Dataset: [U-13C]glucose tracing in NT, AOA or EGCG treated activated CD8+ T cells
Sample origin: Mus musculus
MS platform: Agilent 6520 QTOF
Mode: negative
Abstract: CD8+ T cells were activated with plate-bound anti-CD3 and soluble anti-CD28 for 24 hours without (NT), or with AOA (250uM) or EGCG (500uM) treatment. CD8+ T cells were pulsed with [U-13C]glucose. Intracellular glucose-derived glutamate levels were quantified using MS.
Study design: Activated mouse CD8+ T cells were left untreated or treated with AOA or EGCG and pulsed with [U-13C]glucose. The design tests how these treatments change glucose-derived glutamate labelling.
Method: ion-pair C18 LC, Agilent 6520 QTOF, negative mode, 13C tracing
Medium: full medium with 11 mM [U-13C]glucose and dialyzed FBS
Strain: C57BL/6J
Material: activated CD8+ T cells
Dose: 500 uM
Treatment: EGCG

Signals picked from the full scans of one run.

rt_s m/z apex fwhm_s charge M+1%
381 591.799 1.2e3 2 - -
381 628.777 1.2e3 4 - -
381 748.738 3.8e3 6 - -
381 379.144 2.3e3 2 - -
381 110.045 2.2e3 4 - -
381 89.042 2.2e3 3 - -
381 656.900 1.5e3 2 - -
381 952.693 1.4e3 4 - -
381 298.066 3.4e3 3 - -
381 230.077 3.3e3 3 - -
381 100.030 1.5e3 3 - -
381 91.032 1.4e3 3 - -
381 285.053 1.4e3 1 - -
381 117.037 1.3e3 3 - -
381 446.977 1.3e3 3 - -
382 154.062 2.9e3 3 - -
382 90.019 1.3e3 3 - -
382 179.054 1.1e3 3 - -
382 277.133 4.3e3 2 - -
382 136.051 3.9e3 4 - -
382 224.015 2.0e3 2 - -
382 159.037 1.2e3 2 - -
382 166.062 1.2e3 3 - -
382 214.933 4.4e3 7 - -
382 156.027 3.3e3 2 - -
383 890.679 2.8e3 5 - -
383 583.796 1.3e3 6 - -
383 617.791 1.2e3 2 - -
383 1026.654 1.1e3 5 - -
383 442.874 2.9e3 6 - -
383 260.892 1.6e3 6 - -
383 868.698 2.5e3 6 - -
383 754.705 1.9e3 5 - -
383 590.782 1.6e3 4 - -
383 688.760 1.4e3 6 - -
383 725.737 1.3e3 2 - -
383 651.780 1.2e3 2 - -
383 654.769 1.1e3 5 - -
383 612.763 2.8e3 5 - -
383 533.787 2.0e3 3 - -
383 649.744 1.8e3 3 - -
383 646.759 1.8e3 2 - -
383 717.731 1.5e3 2 - -
383 643.772 1.3e3 2 - -
383 572.803 1.3e3 2 - -
383 1032.624 1.2e3 5 - -
383 504.811 1.2e3 4 - -
383 1016.608 1.1e3 4 - -
384 664.735 2.9e3 4 - -
384 874.664 2.5e3 5 - -
384 806.680 2.5e3 2 - -
384 575.786 2.0e3 2 - -
384 440.831 1.8e3 3 - -
384 638.755 1.5e3 3 - -
384 788.698 1.1e3 2 - -
384 511.801 2.9e3 3 - -
384 948.628 2.5e3 3 - -
384 964.632 2.4e3 6 - -
384 451.823 2.1e3 3 - -
384 568.797 2.0e3 5 - -
384 496.808 2.0e3 2 - -
384 541.793 2.0e3 3 - -
384 604.754 1.6e3 3 - -
384 746.697 1.4e3 2 - -
384 530.800 1.4e3 3 - -
384 601.770 1.2e3 2 - -
384 288.887 2.4e3 7 - -
384 852.680 2.3e3 5 - -
384 713.727 2.1e3 3 - -
384 462.814 2.0e3 2 - -
384 578.778 1.8e3 3 - -
384 683.735 1.8e3 2 - -
384 724.712 1.5e3 4 - -
384 720.721 1.4e3 3 - -
384 780.699 1.1e3 2 - -
384 904.654 4.4e3 4 - -
384 380.853 4.0e3 7 - -
384 582.771 2.6e3 3 - -
384 593.762 1.9e3 3 - -
384 567.778 1.9e3 2 - -
384 146.946 1.3e3 6 - -
384 686.714 1.2e3 1 - -
384 926.636 4.3e3 4 - -
384 571.782 2.9e3 3 - -
384 653.740 2.2e3 2 - -
384 1046.598 2.0e3 3 - -
384 975.624 1.5e3 3 - -
384 697.795 1.3e3 3 - -
384 1057.590 1.2e3 2 - -
385 942.649 3.0e3 5 - -
385 773.705 1.7e3 4 - -
385 746.777 1.7e3 3 - -
385 686.795 1.6e3 3 - -
385 915.649 1.5e3 4 - -
385 844.678 1.5e3 5 - -
385 986.616 1.5e3 3 - -
385 1106.580 1.2e3 3 - -
385 828.741 1.2e3 1 - -
385 1035.606 1.1e3 3 - -
385 489.819 3.1e3 3 - -
